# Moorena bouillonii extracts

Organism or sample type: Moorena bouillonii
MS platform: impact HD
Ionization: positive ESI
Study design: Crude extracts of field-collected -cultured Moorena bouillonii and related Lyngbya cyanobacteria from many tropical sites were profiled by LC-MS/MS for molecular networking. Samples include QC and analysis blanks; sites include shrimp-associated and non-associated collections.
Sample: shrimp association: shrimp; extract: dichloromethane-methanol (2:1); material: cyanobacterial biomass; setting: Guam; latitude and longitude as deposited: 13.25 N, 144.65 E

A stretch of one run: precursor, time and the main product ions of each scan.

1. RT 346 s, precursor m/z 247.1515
m/e: 83.0300 107.0316 124.0605 125.0639 148.0629 165.0907 189.0975
Relative intensity: 4 11 100 5 25 8 3

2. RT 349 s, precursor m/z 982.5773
m/e: 164.0855 165.0891 173.1112 210.1305 211.1353 255.1969 256.1984 264.1103 383.2177 546.3162 574.3151 575.3186 576.3224 701.4156 702.4210 703.4225 828.5201 829.5208 830.5246 831.5230 980.5660 980.6234
Relative intensity: 59 7 17 21 3 13 3 9 3 3 60 17 5 100 42 11 67 42 10 3 3 3

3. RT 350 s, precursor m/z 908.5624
m/e: 164.0853 165.0890 209.1727 210.1310 264.1093 265.1130 282.1486 472.3022 473.3063 474.3116 500.2972 501.2993 502.3023 627.4002 628.4050 629.4082 630.4066 754.5018 755.5068 756.5109 905.5009 906.5037
Relative intensity: 100 14 3 12 55 9 2 41 13 2 75 24 6 93 41 7 2 60 30 8 6 4

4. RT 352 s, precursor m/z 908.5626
m/e: 121.0390 164.0847 165.0889 209.1737 210.1308 224.1472 264.1092 265.1137 472.3015 473.3072 474.3091 500.2971 501.3024 502.3033 627.4000 628.4042 629.4102 754.5022 755.5079 756.5077 905.4957 906.4956
Relative intensity: 3 89 10 3 10 3 50 9 48 12 3 76 25 5 100 39 9 68 37 11 17 11

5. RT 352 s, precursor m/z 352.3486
m/e: 270.2657 271.2684 352.3482
Relative intensity: 100 14 23

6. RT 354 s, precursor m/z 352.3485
m/e: 88.0443 102.0613 270.2656 271.2694 352.3483
Relative intensity: 3 3 100 15 24

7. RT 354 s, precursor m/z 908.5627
m/e: 164.0847 165.0885 210.1293 211.1343 264.1085 265.1145 282.1507 472.3016 473.3043 474.3136 500.2979 501.3025 502.3018 551.2437 627.3999 628.4034 629.4038 754.5013 755.5035 756.5100 905.4992 906.5031
Relative intensity: 100 7 22 3 45 6 3 35 12 4 71 23 6 3 90 38 10 59 28 9 37 27

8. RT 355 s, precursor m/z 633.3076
m/e: 487.2469 531.2368 532.2449 533.2514 534.2538 573.2854 574.2892 575.3009 576.3016 591.2598 592.2637 593.2723 594.2768 633.3077
Relative intensity: 2 8 6 4 1 3 2 5 1 68 29 14 4 100

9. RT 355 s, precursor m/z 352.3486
m/e: 102.0625 270.2657 271.2685 352.3482
Relative intensity: 2 100 14 22

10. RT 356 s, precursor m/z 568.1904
m/e: 73.0139 149.0211 167.0340 223.0464 225.0268 237.0630 238.0640 239.0626 266.9849 281.0372 282.0403 284.9975 285.9983 299.0498 300.0509 301.0492 355.0609 356.0612 357.0595 359.0175 371.0930 415.0323
Relative intensity: 8 11 12 39 27 100 20 12 8 26 7 32 8 75 19 11 54 17 10 11 9 10

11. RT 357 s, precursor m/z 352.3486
m/e: 88.0445 102.0622 270.2656 271.2689 352.3478
Relative intensity: 2 2 100 13 22

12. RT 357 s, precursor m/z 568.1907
m/e: 149.0206 167.0338 223.0462 224.0460 225.0265 237.0632 238.0644 239.0622 266.9828 281.0384 284.9972 286.0004 297.0677 299.0496 300.0504 301.0488 355.0612 356.0627 357.0603 359.0181 371.0922 415.0308
Relative intensity: 8 10 33 7 25 100 22 9 8 26 28 9 7 86 24 12 58 21 12 9 9 14

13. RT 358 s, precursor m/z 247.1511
m/e: 83.0300 107.0308 124.0610 125.0635 148.0630 165.0911 189.0909
Relative intensity: 5 4 100 11 40 10 6

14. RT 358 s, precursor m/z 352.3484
m/e: 102.0619 270.2655 271.2684 352.3484
Relative intensity: 2 100 15 22

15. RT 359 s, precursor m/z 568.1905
m/e: 105.0417 149.0214 167.0335 223.0462 224.0483 225.0258 237.0630 238.0643 266.9839 281.0368 284.9991 286.0001 299.0500 300.0505 355.0600 356.0629 357.0564 359.0169 371.0917 415.0284 565.3892 565.4816
Relative intensity: 10 15 20 45 11 30 100 27 14 29 32 10 91 24 70 27 17 12 12 12 11 12

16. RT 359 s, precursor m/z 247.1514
m/e: 83.0283 107.0316 124.0604 125.0611 148.0626 149.0686 165.0915
Relative intensity: 5 11 100 5 23 2 5

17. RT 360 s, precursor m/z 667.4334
m/e: 111.0893 227.0674 255.0973 273.1090 283.0952 283.2500 295.0952 301.1049 311.0896 311.2859 312.0929 313.1065 329.1024 330.1064 339.0875 357.0995 358.1010 371.1163 389.1266 390.1288 664.3226 665.4194
Relative intensity: 2 3 3 6 11 4 5 5 19 3 3 9 100 21 7 90 18 4 65 17 3 4

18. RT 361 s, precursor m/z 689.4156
m/e: 335.0917 379.0829 380.0846 381.0874 397.0919 411.1095 412.1119 413.1189 429.1223 686.4525 686.5226 687.2698 687.4780 689.4172
Relative intensity: 5 69 16 2 3 100 20 3 2 2 2 2 6 14

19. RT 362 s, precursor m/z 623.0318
m/e: 289.9305 291.9265 331.9436 351.9525 353.9466 393.9633 413.9712 415.9666 455.9823 457.9792 475.9912 477.9850 540.0034 541.0054 558.0137 623.0321
Relative intensity: 5 4 8 6 4 18 11 11 16 4 17 31 79 8 28 100

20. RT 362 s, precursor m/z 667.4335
m/e: 283.0967 301.1060 311.0903 311.2840 313.1086 329.1033 330.1061 339.0860 357.1001 358.1038 371.1188 389.1270 390.1291 531.2341 573.2841 574.2866 633.3050 634.3091 664.3237 665.3320 665.4222 667.4285
Relative intensity: 9 4 16 5 9 100 19 6 87 19 4 68 16 4 17 7 18 8 4 9 8 4

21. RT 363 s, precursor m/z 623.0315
m/e: 289.9300 290.9148 331.9435 351.9500 353.9469 393.9636 413.9707 415.9663 455.9822 457.9801 475.9891 477.9851 478.9845 540.0038 541.0070 558.0156 623.0315
Relative intensity: 5 4 9 7 4 21 12 12 15 6 17 33 4 89 9 30 100

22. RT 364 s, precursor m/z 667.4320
m/e: 283.0968 311.0916 311.2831 313.1080 329.1028 330.1065 339.0892 357.0993 358.1044 371.1140 389.1272 390.1290 531.2374 573.2840 574.2910 591.2597 601.2798 633.3080 634.3091 664.3203 665.3361 665.4148
Relative intensity: 9 15 5 8 100 15 7 90 17 6 68 12 10 35 13 5 8 39 17 7 22 5

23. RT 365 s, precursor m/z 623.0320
m/e: 289.9302 331.9443 351.9499 353.9479 393.9634 395.9589 413.9699 415.9662 455.9831 457.9789 475.9890 477.9856 478.9825 540.0038 541.0056 558.0148 623.0317
Relative intensity: 5 11 6 4 17 4 12 12 16 5 19 35 4 84 9 27 100

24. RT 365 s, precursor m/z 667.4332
m/e: 283.0949 311.0905 329.1035 330.1052 357.0988 358.1035 389.1264 390.1291 473.2301 531.2381 532.2372 559.2335 573.2859 574.2881 591.2604 601.2805 633.3061 634.3120 635.3109 664.3229 665.3331 665.4211
Relative intensity: 11 14 91 18 56 11 49 10 11 28 10 8 86 37 10 18 100 39 10 8 53 9

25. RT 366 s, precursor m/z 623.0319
m/e: 287.9354 289.9320 290.9159 331.9441 333.9401 351.9520 353.9469 373.9575 393.9633 413.9703 415.9666 455.9830 457.9792 475.9893 477.9852 540.0041 541.0068 558.0148 623.0317
Relative intensity: 4 5 4 11 4 7 4 4 19 13 14 18 6 22 32 90 10 29 100

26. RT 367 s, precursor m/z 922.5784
m/e: 155.0403 164.0847 165.0873 210.1302 237.2060 264.1097 265.1131 486.3188 500.3354 501.3366 514.3159 528.3287 529.3345 606.2808 641.4188 642.4186 655.4309 656.4337 657.4354 751.4989 768.5202 769.5210
Relative intensity: 8 100 10 9 5 59 8 7 30 12 7 62 21 6 17 6 78 36 8 6 28 16

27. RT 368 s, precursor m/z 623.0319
m/e: 125.9651 269.9236 287.9362 289.9314 290.9160 291.9253 331.9440 351.9507 353.9460 373.9564 393.9636 395.9596 413.9707 415.9655 455.9825 457.9775 475.9895 477.9848 540.0037 541.0057 558.0153 623.0316
Relative intensity: 4 5 4 6 5 4 11 9 5 4 23 4 14 14 18 6 21 35 95 11 29 100

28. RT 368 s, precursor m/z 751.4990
m/e: 311.2452 312.2478 495.2899 496.2928 497.2959 749.4836 751.4985
Relative intensity: 5 2 64 17 4 1 100

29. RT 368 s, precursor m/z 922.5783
m/e: 164.0853 165.0876 210.1291 264.1097 265.1133 486.3205 500.3337 501.3382 514.3137 520.2440 528.3288 529.3331 641.4142 642.4221 655.4338 656.4361 657.4387 751.4957 752.5021 768.5172 769.5215 770.5270
Relative intensity: 100 6 7 54 9 5 33 13 6 4 68 26 11 4 85 32 8 10 6 49 21 5

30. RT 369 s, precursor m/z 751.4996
m/e: 243.0703 311.2474 312.2520 495.2895 496.2938 497.2924 751.4997
Relative intensity: 2 5 2 71 24 4 100

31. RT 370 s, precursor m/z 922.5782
m/e: 155.0401 164.0849 165.0883 210.1294 237.2068 264.1088 265.1103 495.2881 500.3345 501.3376 528.3290 529.3325 641.4124 642.4167 655.4323 656.4360 657.4435 751.4993 752.4992 768.5195 769.5201 770.5257
Relative intensity: 4 94 12 8 4 60 6 4 43 13 78 25 10 5 100 36 10 16 8 57 26 8

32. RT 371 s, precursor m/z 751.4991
m/e: 237.2058 243.0677 311.2458 312.2478 495.2899 496.2932 497.2963 751.4992
Relative intensity: 2 2 6 2 79 23 5 100

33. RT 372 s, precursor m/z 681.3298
m/e: 465.2246 480.2477 503.2413 531.2354 563.2985 564.3034 565.2403 566.2491 573.2861 574.2904 589.2821 593.3149 594.3153 607.2907 608.2962 622.3120 623.3160 649.3018 650.3070 661.3398 679.3516 681.3295
Relative intensity: 12 14 22 8 51 27 17 8 30 15 10 8 9 66 34 29 13 69 33 18 11 100

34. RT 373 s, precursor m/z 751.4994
m/e: 237.2036 243.0686 311.2450 312.2496 473.3086 495.2897 496.2932 497.2949 749.5345 751.4998
Relative intensity: 2 2 4 3 2 68 21 4 1 100

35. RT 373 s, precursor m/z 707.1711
m/e: 117.0432 223.0471 225.0422 284.9966 285.9978 286.9952 299.0497 300.0500 301.0472 355.0609 356.0623 357.0587 358.0583 359.0218 360.0206 361.0205 371.0935 372.0928 430.0808 431.0823 705.5245 707.1712
Relative intensity: 3 10 4 5 3 6 8 4 7 10 9 11 3 4 6 7 3 3 3 4 6 100

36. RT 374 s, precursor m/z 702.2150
m/e: 73.0131 167.0337 223.0452 224.0473 225.0267 266.9855 281.0362 284.9968 285.9987 297.0715 299.0498 300.0504 341.0081 355.0616 356.0634 357.0585 359.0200 360.0215 371.0921 372.0931 429.0840 430.0827
Relative intensity: 10 9 42 8 18 8 15 25 8 8 54 12 13 100 34 20 43 14 28 8 21 9

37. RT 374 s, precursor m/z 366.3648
m/e: 199.9469 284.2821 285.2859 366.3644
Relative intensity: 4 100 18 27

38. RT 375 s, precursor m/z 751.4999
m/e: 117.0422 135.0922 164.0836 211.1854 243.0703 264.1092 311.2473 312.2503 388.3449 495.2904 496.2933 497.2961 502.3145 629.4183 748.4623 748.4982 748.5685 749.3320 749.4374 749.5037 749.5489 751.4999
Relative intensity: 4 2 4 1 2 2 4 2 2 70 20 6 3 3 2 2 2 2 2 3 2 100

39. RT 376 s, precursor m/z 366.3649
m/e: 88.0447 102.0622 284.2822 285.2859 366.3645
Relative intensity: 3 2 100 18 23

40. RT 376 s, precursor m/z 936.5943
m/e: 121.0383 164.0851 165.0885 237.2061 264.1092 265.1124 337.2293 500.3347 501.3385 528.3297 529.3327 530.3356 655.4324 656.4357 657.4396 782.5341 783.5384 784.5423
Relative intensity: 3 86 10 3 48 7 2 39 12 72 24 4 100 43 10 71 37 9

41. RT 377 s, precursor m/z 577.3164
m/e: 435.2489 447.2137 461.2285 506.2288 507.2740 508.2756 533.2555 534.2617 535.2685 536.2712 537.2757 549.3207 575.2996 577.3157
Relative intensity: 2 2 2 1 6 2 2 3 65 24 5 3 2 100

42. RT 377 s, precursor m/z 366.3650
m/e: 88.0445 102.0621 284.2823 285.2857 366.3647
Relative intensity: 2 2 100 18 24

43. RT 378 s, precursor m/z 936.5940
m/e: 164.0852 165.0884 224.1477 237.2057 264.1091 265.1122 337.2274 500.3337 501.3373 502.3417 528.3297 529.3331 530.3356 655.4324 656.4357 657.4398 782.5347 783.5382 784.5411
Relative intensity: 87 9 2 2 45 7 2 37 12 2 71 23 5 100 44 10 71 37 10

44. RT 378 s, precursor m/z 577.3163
m/e: 435.2485 447.2130 461.2292 506.2304 507.2729 508.2750 517.2579 534.2605 535.2682 536.2721 537.2736 549.3199 577.3161
Relative intensity: 2 2 3 1 7 2 1 3 64 25 5 3 100

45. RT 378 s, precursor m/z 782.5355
m/e: 121.0382 164.0852 165.0883 224.1486 237.2059 264.1090 265.1114 337.2265 500.3334 501.3362 502.3369 528.3292 529.3336 530.3343 655.4310 656.4365 657.4411 782.5348
Relative intensity: 3 100 12 4 3 52 9 3 31 8 3 42 14 2 34 14 2 23

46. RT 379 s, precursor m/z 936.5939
m/e: 121.0382 164.0851 165.0884 224.1476 237.2058 264.1090 265.1124 337.2269 500.3337 501.3367 502.3401 528.3297 529.3329 530.3360 655.4324 656.4354 657.4393 782.5343 783.5383 784.5424
Relative intensity: 2 85 8 2 2 46 7 2 38 12 2 69 22 5 100 44 10 71 36 9

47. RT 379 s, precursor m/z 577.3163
m/e: 435.2487 447.2132 461.2285 462.2347 507.2726 508.2761 517.2567 534.2605 535.2681 536.2712 537.2742 549.3199 577.3160
Relative intensity: 3 2 3 1 7 3 1 3 67 26 5 3 100

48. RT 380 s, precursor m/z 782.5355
m/e: 121.0387 164.0850 165.0883 224.1486 237.2053 264.1090 265.1123 337.2264 500.3340 501.3374 528.3301 529.3323 530.3356 655.4318 656.4364 657.4415 782.5359
Relative intensity: 3 100 11 3 3 51 8 2 30 10 40 15 3 33 16 4 22

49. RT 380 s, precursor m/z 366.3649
m/e: 88.0447 102.0622 284.2823 285.2859 366.3646
Relative intensity: 3 3 100 18 22

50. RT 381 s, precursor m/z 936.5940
m/e: 164.0851 165.0883 224.1482 237.2060 264.1092 265.1130 337.2275 500.3340 501.3376 502.3392 528.3297 529.3328 530.3356 655.4321 656.4359 657.4388 782.5348 783.5381 784.5416
Relative intensity: 91 9 2 2 46 7 2 39 12 2 72 24 5 100 43 10 71 38 10

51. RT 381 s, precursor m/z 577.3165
m/e: 435.2485 447.2127 461.2296 507.2731 508.2759 517.2594 534.2596 535.2686 536.2720 537.2764 549.3220 577.3160
Relative intensity: 3 3 2 6 3 1 3 66 26 5 2 100

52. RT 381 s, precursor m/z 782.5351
m/e: 121.0380 164.0851 165.0882 224.1464 237.2062 264.1092 265.1118 337.2268 500.3340 501.3375 528.3295 529.3327 530.3388 655.4319 656.4365 657.4384 782.5348
Relative intensity: 3 100 12 3 3 50 7 2 28 8 37 15 2 31 15 3 25

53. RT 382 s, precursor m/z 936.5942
m/e: 121.0378 164.0850 165.0885 224.1476 237.2050 264.1091 265.1122 337.2278 500.3338 501.3369 502.3394 528.3295 529.3329 530.3348 655.4321 656.4354 657.4380 782.5341 783.5375 784.5414
Relative intensity: 3 100 11 2 4 53 8 2 39 12 2 69 23 5 94 42 10 66 35 9

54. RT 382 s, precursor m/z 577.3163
m/e: 435.2500 447.2128 461.2310 462.2337 507.2736 508.2761 517.2580 534.2595 535.2678 536.2715 537.2744 549.3174 550.3251 577.3166
Relative intensity: 3 2 3 1 6 3 1 2 60 25 4 3 1 100

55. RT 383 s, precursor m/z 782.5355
m/e: 121.0385 164.0853 165.0885 224.1474 237.2065 264.1092 265.1123 337.2266 500.3330 501.3378 502.3369 528.3297 529.3330 655.4324 656.4355 657.4446 782.5345
Relative intensity: 3 100 11 2 5 47 8 3 26 9 2 39 14 28 15 3 22

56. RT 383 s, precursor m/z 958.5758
m/e: 164.0856 210.1292 264.1071 366.3637 419.1374 526.3523 554.3487 555.3502 622.3375 623.3472 624.3457 681.4465 682.4512 808.5543 809.5479 958.5741
Relative intensity: 1 1 1 1 1 1 2 1 5 1 1 2 1 2 1 100

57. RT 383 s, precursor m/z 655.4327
m/e: 95.0553 121.0375 164.0848 165.0886 204.0820 237.2053 264.1091 265.1127 399.2430 500.3320 501.3321 528.3304 529.3309 653.4235 653.4715 655.4344
Relative intensity: 2 6 100 10 2 6 40 10 4 11 4 9 3 3 4 8

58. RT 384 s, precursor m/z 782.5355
m/e: 121.0379 164.0851 165.0879 237.2057 264.1095 265.1125 500.3332 501.3382 528.3297 529.3322 530.3395 655.4324 656.4344 657.4352 782.5347
Relative intensity: 3 100 14 4 51 6 21 8 33 11 2 26 12 3 16

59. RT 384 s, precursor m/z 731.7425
m/e: 284.2822 285.2841 366.3648 367.3681 368.3731
Relative intensity: 12 3 100 29 4

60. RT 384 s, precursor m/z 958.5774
m/e: 119.0552 159.0952 164.0847 173.1111 210.1316 245.0853 247.0987 264.1097 265.1089 357.2345 491.3233 526.3456 554.3458 555.3456 622.3373 623.3431 681.4451 682.4503 808.5499 809.5612 956.5858 958.5769
Relative intensity: 1 1 8 2 5 1 1 4 1 3 1 3 8 3 4 2 11 4 8 4 1 100

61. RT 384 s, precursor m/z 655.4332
m/e: 105.0421 109.0730 117.0426 121.0384 121.0738 123.0902 133.0757 149.1099 164.0851 165.0902 169.0788 210.1325 264.1095 265.1160 283.2454 399.2468 500.3367 528.3353 652.4668 653.4247 653.4738 655.4298
Relative intensity: 5 5 7 9 5 5 8 5 100 12 6 6 36 14 8 12 9 5 6 17 19 27

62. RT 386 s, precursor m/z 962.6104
m/e: 117.0435 164.0848 165.0876 210.1298 211.1336 264.1092 322.1557 526.3516 527.3530 554.3454 555.3483 556.3500 681.4490 682.4525 683.4599 703.4332 808.5515 809.5559 810.5626 958.5815 959.5797 960.5712
Relative intensity: 4 100 10 10 5 40 5 30 11 75 25 6 75 43 13 9 61 31 7 8 11 4

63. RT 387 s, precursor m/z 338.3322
m/e: 69.0351 74.0642 79.0209 86.0276 95.0516 97.0347 97.0736 107.0554 109.0730 114.0650 121.0771 123.0893 125.0717 135.0902 149.1116 163.1253 167.9695 256.2486 257.2493 338.3311
Relative intensity: 16 13 10 9 12 11 15 10 10 12 16 19 14 14 15 10 48 100 18 44
